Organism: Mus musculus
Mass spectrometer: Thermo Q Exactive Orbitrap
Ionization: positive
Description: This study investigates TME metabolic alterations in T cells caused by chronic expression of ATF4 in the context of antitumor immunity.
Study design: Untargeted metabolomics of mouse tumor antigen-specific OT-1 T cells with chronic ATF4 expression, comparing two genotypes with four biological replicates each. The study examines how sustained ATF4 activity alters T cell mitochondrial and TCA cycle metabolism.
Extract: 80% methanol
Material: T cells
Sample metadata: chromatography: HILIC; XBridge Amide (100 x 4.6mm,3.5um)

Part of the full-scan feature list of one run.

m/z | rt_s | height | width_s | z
230.1859 | 448 | 1.7e4 | 24 | -
198.0870 | 450 | 1.2e5 | 10 | -
132.0873 | 450 | 3.5e4 | 62 | -
320.7157 | 450 | 1.8e4 | 21 | -
166.0801 | 452 | 3.7e4 | 9 | -
166.0933 | 452 | 3.3e4 | 43 | -
83.0854 | 452 | 2.2e4 | 9 | -
163.1115 | 452 | 1.9e4 | 16 | -
285.2166 | 452 | 1.7e4 | 7 | -
74.0600 | 453 | 4.0e5 | 81 | -
148.0966 | 453 | 1.7e5 | 22 | -
188.1278 | 453 | 9.5e4 | 46 | -
147.1708 | 453 | 3.0e4 | 23 | -
176.0655 | 453 | 2.5e4 | 35 | -
147.0550 | 453 | 1.7e4 | 17 | -
190.0860 | 453 | 1.6e4 | 14 | -
246.1809 | 455 | 2.1e4 | 14 | -
132.1084 | 457 | 1.1e5 | 269 | -
152.8881 | 457 | 2.4e4 | 22 | -
166.0542 | 457 | 2.1e4 | 24 | -
294.2017 | 457 | 2.1e4 | 45 | -
244.1186 | 457 | 1.6e4 | 21 | -
160.9012 | 458 | 1.0e5 | 29 | -
208.0133 | 458 | 7.1e4 | 19 | -
176.8750 | 458 | 6.9e4 | 28 | -
144.9272 | 458 | 5.7e4 | 28 | -
219.0971 | 458 | 3.7e4 | 9 | -
180.9871 | 458 | 2.5e4 | 29 | -
138.9381 | 460 | 1.9e5 | 41 | -
94.9295 | 460 | 1.7e5 | 71 | -
133.0990 | 460 | 1.1e5 | 145 | -
192.0394 | 460 | 8.7e4 | 21 | -
180.1016 | 460 | 7.3e4 | 17 | -
125.1073 | 460 | 4.5e4 | 119 | -
118.0816 | 460 | 3.8e4 | 28 | -
138.9193 | 460 | 3.1e4 | 64 | -
166.0801 | 460 | 2.7e4 | 14 | -
226.0728 | 460 | 2.4e4 | 38 | -
236.1218 | 460 | 2.0e4 | 67 | -
146.1588 | 462 | 9.4e4 | 31 | -
132.1100 | 462 | 5.3e4 | 69 | -
272.9532 | 462 | 5.2e4 | 7 | -
263.9198 | 462 | 3.9e4 | 22 | -
146.1744 | 462 | 2.4e4 | 28 | -
260.0437 | 462 | 2.0e4 | 38 | -
205.1180 | 462 | 1.9e4 | 10 | -
146.1528 | 462 | 1.7e4 | 9 | -
205.9613 | 464 | 3.3e5 | 7 | -
189.9874 | 464 | 3.2e5 | 9 | -
356.9853 | 464 | 1.1e5 | 5 | -
207.9979 | 464 | 1.0e5 | 7 | -
148.0602 | 464 | 9.5e4 | 9 | -
213.2070 | 464 | 9.0e4 | 17 | -
80.9930 | 464 | 3.3e4 | 107 | -
257.2331 | 464 | 2.7e4 | 34 | -
231.2174 | 464 | 2.3e4 | 19 | -
102.0661 | 464 | 2.0e4 | 38 | -
82.0417 | 464 | 1.9e4 | 52 | -
212.1641 | 464 | 1.9e4 | 41 | -
208.0634 | 464 | 1.9e4 | 14 | -
228.2318 | 464 | 1.8e4 | 15 | -
186.0870 | 464 | 1.8e4 | 14 | -
103.1229 | 464 | 1.6e4 | 17 | -
100.0756 | 465 | 1.0e5 | 238 | -
173.1646 | 465 | 6.5e4 | 10 | -
313.2477 | 465 | 2.4e4 | 12 | -
225.1958 | 467 | 1.7e5 | 14 | 1
189.0867 | 467 | 9.0e4 | 12 | -
199.1438 | 467 | 5.2e4 | 139 | -
271.2012 | 467 | 5.2e4 | 14 | -
223.1801 | 467 | 3.9e4 | 9 | -
431.3865 | 467 | 2.9e4 | 15 | -
103.0865 | 467 | 2.9e4 | 24 | -
73.0841 | 467 | 2.6e4 | 223 | -
112.0756 | 467 | 2.3e4 | 19 | -
188.1390 | 467 | 2.3e4 | 69 | -
326.1454 | 467 | 2.2e4 | 7 | -
146.1775 | 467 | 2.2e4 | 9 | -
114.1276 | 467 | 2.2e4 | 62 | -
146.1447 | 467 | 2.1e4 | 28 | -
121.9742 | 467 | 2.1e4 | 17 | -
156.1492 | 467 | 1.8e4 | 12 | -
105.0698 | 467 | 1.6e4 | 19 | -
299.0431 | 469 | 2.3e5 | 7 | -
370.1997 | 469 | 2.0e5 | 7 | -
315.0170 | 469 | 1.9e5 | 7 | -
297.1583 | 469 | 1.5e5 | 7 | -
132.1130 | 469 | 5.6e4 | 26 | -
283.0695 | 469 | 5.6e4 | 7 | -
208.1805 | 469 | 5.4e4 | 12 | -
146.1574 | 469 | 3.8e4 | 55 | -
142.0863 | 469 | 2.5e4 | 145 | -
243.0599 | 469 | 2.5e4 | 9 | -
193.1333 | 469 | 2.4e4 | 108 | -
274.1047 | 469 | 2.3e4 | 9 | -
224.1390 | 469 | 2.2e4 | 110 | -
175.1309 | 469 | 2.0e4 | 69 | -
210.0871 | 469 | 1.7e4 | 22 | -
60.0446 | 470 | 4.7e5 | 105 | -
132.1070 | 470 | 2.6e5 | 296 | -
